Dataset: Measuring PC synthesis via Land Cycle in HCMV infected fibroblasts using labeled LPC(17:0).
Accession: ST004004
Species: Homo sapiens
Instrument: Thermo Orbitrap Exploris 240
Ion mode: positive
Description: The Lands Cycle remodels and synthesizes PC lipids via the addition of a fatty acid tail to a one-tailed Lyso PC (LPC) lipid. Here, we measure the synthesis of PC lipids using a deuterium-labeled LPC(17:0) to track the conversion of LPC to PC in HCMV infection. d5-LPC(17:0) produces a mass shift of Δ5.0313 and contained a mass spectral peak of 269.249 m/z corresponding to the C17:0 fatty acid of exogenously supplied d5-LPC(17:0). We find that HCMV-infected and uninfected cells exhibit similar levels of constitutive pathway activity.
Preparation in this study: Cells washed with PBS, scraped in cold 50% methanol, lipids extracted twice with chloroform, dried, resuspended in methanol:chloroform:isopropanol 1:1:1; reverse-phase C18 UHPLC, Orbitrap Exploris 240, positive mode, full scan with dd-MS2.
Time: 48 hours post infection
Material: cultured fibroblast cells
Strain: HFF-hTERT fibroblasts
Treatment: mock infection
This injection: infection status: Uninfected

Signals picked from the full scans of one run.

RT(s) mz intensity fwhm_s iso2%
1251 209.1172 9.1e5 23 -
1251 418.2588 7.6e5 616 -
1281 413.2662 9.4e5 585 -
1307 285.2980 1.2e6 694 -
1307 671.6011 1.1e6 393 -
1307 209.1172 1.0e6 44 -
1307 478.3162 8.3e5 481 -
1307 764.5734 8.2e5 3 14
1307 493.4080 8.2e5 572 -
1307 563.4279 7.5e5 572 -
1307 398.3346 7.5e5 3 -
1307 453.3938 7.4e5 3 -
1621 256.2633 1.4e7 21 1
1635 284.2946 1.5e7 16 -
1649 391.2843 7.9e6 14 3
1649 492.4046 5.0e6 14 5
1649 413.2662 4.0e6 14 3
1649 478.3890 9.6e5 13 5
1654 338.3417 3.2e6 9 3
